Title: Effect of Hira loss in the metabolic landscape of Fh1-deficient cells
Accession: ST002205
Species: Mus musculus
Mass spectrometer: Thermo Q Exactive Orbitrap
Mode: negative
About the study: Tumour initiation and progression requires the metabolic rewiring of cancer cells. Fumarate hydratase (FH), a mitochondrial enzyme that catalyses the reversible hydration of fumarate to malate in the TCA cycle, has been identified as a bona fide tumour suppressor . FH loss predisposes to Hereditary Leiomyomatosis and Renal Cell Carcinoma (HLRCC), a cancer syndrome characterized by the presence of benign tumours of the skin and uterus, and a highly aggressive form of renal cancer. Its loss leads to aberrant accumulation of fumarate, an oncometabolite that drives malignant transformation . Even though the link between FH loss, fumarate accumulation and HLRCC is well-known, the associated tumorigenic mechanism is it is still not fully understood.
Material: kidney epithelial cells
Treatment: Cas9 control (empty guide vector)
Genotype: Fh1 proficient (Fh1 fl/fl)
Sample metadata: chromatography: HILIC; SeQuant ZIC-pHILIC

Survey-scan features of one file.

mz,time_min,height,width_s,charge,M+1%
217.120,1.62,5.8e5,7,-,-
153.072,1.62,4.3e5,7,-,-
394.171,1.62,3.7e5,6,-,-
138.086,1.62,3.4e5,6,-,-
409.109,1.62,3.3e5,24,1,41
187.109,1.62,3.2e5,8,-,-
329.125,1.62,2.7e5,20,-,-
203.057,1.62,2.1e5,18,-,-
172.062,1.62,1.7e5,20,-,-
237.092,1.62,1.6e5,8,-,-
201.088,1.64,4.4e5,7,-,-
127.040,1.64,2.4e5,9,-,-
136.071,1.64,1.4e5,6,-,-
272.115,1.64,1.2e5,20,-,-
317.082,1.66,2.2e5,18,-,-
123.057,1.66,1.4e5,24,-,-
90.971,1.66,1.1e5,17,-,-
154.051,1.66,9.5e4,32,-,-
187.007,1.68,1.1e6,15,-,-
437.215,1.68,1.1e6,7,1,17
88.040,1.68,3.0e5,16,-,-
255.088,1.68,2.7e5,17,-,-
205.065,1.68,2.2e5,7,-,-
146.083,1.68,1.9e5,7,-,-
208.066,1.68,1.5e5,7,-,-
202.073,1.68,1.0e5,20,-,-
289.088,1.69,5.7e5,17,-,-
281.100,1.69,4.5e5,8,-,-
201.041,1.69,2.0e5,25,-,-
244.130,1.69,1.6e5,8,-,-
244.100,1.69,1.2e5,6,-,-
306.077,1.69,1.1e5,22,-,-
148.034,1.69,1.1e5,9,-,-
134.865,1.69,9.5e4,24,-,-
170.046,1.69,9.4e4,20,-,-
254.081,1.69,9.1e4,6,-,-
485.141,1.69,8.3e4,9,-,-
165.020,1.71,5.6e5,27,-,-
102.056,1.71,3.5e5,32,-,-
189.041,1.71,3.3e5,20,-,-
196.073,1.71,2.2e5,9,-,-
322.078,1.71,2.2e5,8,-,-
111.009,1.71,1.1e5,20,-,-
118.918,1.71,9.5e4,25,-,-
164.036,1.73,3.0e5,27,-,-
224.791,1.73,1.0e5,28,-,-
120.046,1.73,9.0e4,28,-,-
194.050,1.75,4.2e5,9,-,-
144.067,1.75,2.5e5,13,-,-
105.936,1.75,1.8e5,29,-,-
174.077,1.75,1.7e5,21,-,-
222.792,1.75,1.4e5,23,-,-
125.900,1.75,1.4e5,5,-,-
266.741,1.75,1.2e5,13,-,-
220.793,1.75,1.1e5,13,-,-
256.087,1.75,1.1e5,25,-,-
129.033,1.75,1.1e5,17,-,-
105.961,1.77,4.8e5,15,-,-
159.066,1.77,3.8e5,25,-,-
143.916,1.77,1.9e5,22,-,-
268.740,1.77,1.4e5,15,-,-
290.091,1.77,1.4e5,14,-,-
99.056,1.77,1.2e5,16,-,-
167.054,1.77,1.2e5,16,-,-
94.993,1.77,1.1e5,17,-,-
125.025,1.77,1.0e5,17,-,-
158.046,1.77,9.9e4,13,-,-
166.047,1.77,9.2e4,16,-,-
123.902,1.79,4.3e5,50,-,-
203.104,1.79,2.1e5,9,-,-
169.850,1.79,1.6e5,23,-,-
252.089,1.79,1.0e5,9,-,-
107.934,1.79,1.0e5,17,-,-
168.059,1.79,9.3e4,15,-,-
96.977,1.81,1.2e5,30,-,-
250.037,1.81,9.4e4,21,-,-
177.023,1.81,9.0e4,7,-,-
136.041,1.81,8.4e4,15,-,-
160.062,1.83,9.3e5,20,-,-
130.051,1.83,6.1e5,10,-,-
118.051,1.83,5.3e5,23,-,-
146.046,1.83,4.7e5,10,-,-
136.992,1.83,4.0e5,28,-,-
216.088,1.83,3.2e5,25,-,-
154.037,1.83,2.7e5,36,-,-
78.919,1.83,1.9e5,41,-,-
125.900,1.83,1.4e5,7,-,-
127.051,1.83,1.3e5,24,-,-
343.064,1.83,1.1e5,19,-,-
199.073,1.83,9.2e4,12,-,-
141.003,1.83,8.5e4,23,-,-
139.023,1.83,8.4e4,21,-,-
213.056,1.85,5.2e5,20,1,15
259.130,1.85,4.0e5,14,-,-
80.917,1.85,1.9e5,39,-,-
135.971,1.85,1.5e5,23,-,-
184.109,1.85,1.5e5,23,-,-
140.920,1.85,1.2e5,20,-,-
140.036,1.85,9.5e4,41,-,-
93.035,1.87,1.1e6,17,-,-
142.917,1.87,1.1e5,33,-,-
110.072,1.89,9.4e4,29,-,-
75.007,1.91,2.6e5,5,-,-
116.035,1.91,1.1e5,20,-,-
196.864,1.91,9.8e4,15,-,-
83.014,1.91,8.9e4,27,-,-
174.955,1.93,8.4e4,21,-,-
217.083,1.95,5.6e5,21,-,-
154.064,1.95,3.8e5,19,-,-
155.072,1.95,2.3e5,22,-,-
167.852,1.95,1.2e5,19,-,-
134.047,1.95,9.0e4,35,-,-
154.948,1.96,2.5e5,21,-,-
203.002,1.96,2.2e5,22,-,-
173.958,1.96,1.5e5,17,-,-
219.165,1.98,9.2e4,22,-,-
76.988,1.98,8.6e4,13,-,-
93.035,2.02,1.1e6,6,-,-
358.050,2.06,9.6e4,16,-,-
232.925,2.06,8.8e4,14,-,-
108.996,2.08,3.0e5,29,-,-
75.025,2.10,1.5e5,19,-,-
357.049,2.12,4.9e5,26,-,-
172.992,2.14,3.3e5,12,-,-
87.045,2.18,1.0e6,24,-,-
133.087,2.22,9.9e4,49,-,-
194.906,2.26,3.7e5,41,-,-
98.949,2.29,1.5e5,7,-,-
219.171,2.31,2.2e5,57,-,-
235.954,2.31,1.1e5,5,-,-
75.012,2.31,9.7e4,24,-,-
219.165,2.33,1.1e5,22,-,-
73.029,2.35,4.9e5,120,-,-
256.237,2.35,2.7e5,26,-,-
94.038,2.35,9.1e4,37,-,-
241.051,2.37,8.6e4,8,-,-
93.009,2.39,1.1e5,22,-,-
199.134,2.39,9.9e4,38,-,-
138.020,2.41,9.2e5,197,-,-
281.249,2.41,8.7e5,34,1,16
222.792,2.41,2.6e5,14,-,-
185.155,2.41,2.2e5,335,-,-
133.066,2.41,1.2e5,19,-,-
145.124,2.41,1.1e5,66,-,-
361.261,2.41,1.0e5,20,-,-
264.161,2.41,8.6e4,34,-,-
109.041,2.43,2.0e5,62,-,-
105.990,2.43,1.8e5,22,-,-
176.844,2.43,1.6e5,15,-,-
177.092,2.43,1.1e5,65,-,-
185.119,2.43,9.3e4,14,-,-
283.265,2.45,5.8e5,31,1,20
189.132,2.45,2.1e5,19,-,-
220.793,2.45,1.7e5,14,-,-
269.249,2.45,8.8e4,26,-,-
227.202,2.47,2.2e5,38,-,-
86.000,2.47,1.9e5,27,-,-
261.114,2.47,1.6e5,27,-,-
143.916,2.47,1.2e5,11,-,-
223.134,2.47,1.0e5,54,-,-
330.172,2.47,9.2e4,27,-,-
279.234,2.47,8.9e4,22,-,-
293.177,2.49,9.8e5,48,-,-
444.200,2.49,5.8e5,23,1,25
382.208,2.49,2.1e5,15,-,-
164.083,2.49,1.8e5,22,-,-
199.007,2.49,1.4e5,7,-,-
178.844,2.49,1.2e5,20,-,-
356.172,2.49,9.9e4,24,-,-
297.244,2.49,8.5e4,21,-,-
108.022,2.49,8.5e4,34,-,-
135.971,2.51,7.4e5,8,-,-
171.103,2.51,4.3e5,16,-,-
141.067,2.51,2.5e5,20,-,-
275.093,2.51,2.1e5,20,-,-
325.157,2.53,2.7e5,19,-,-
311.170,2.53,2.5e5,19,1,22
461.161,2.53,2.1e5,37,-,-
307.167,2.53,2.1e5,57,-,-
262.145,2.53,2.0e5,28,-,-
137.025,2.53,1.9e5,6,-,-
418.188,2.53,1.6e5,26,-,-
148.041,2.53,1.4e5,92,-,-
297.154,2.53,1.3e5,15,-,-
256.087,2.53,1.3e5,31,-,-
235.122,2.53,1.2e5,25,-,-
132.868,2.53,1.1e5,14,-,-
85.004,2.53,1.1e5,28,-,-
492.348,2.53,9.4e4,7,-,-
848.603,2.55,1.1e6,12,1,52
381.204,2.55,1.0e6,22,-,-
806.593,2.55,9.4e5,13,1,54
386.183,2.55,7.7e5,7,1,20
253.087,2.55,7.7e5,6,-,-
116.929,2.55,7.7e5,27,-,-
269.104,2.55,7.3e5,13,1,15
239.093,2.55,5.4e5,16,-,-
114.936,2.55,5.1e5,7,-,-
778.562,2.55,4.6e5,18,-,-
804.578,2.55,3.8e5,12,1,48
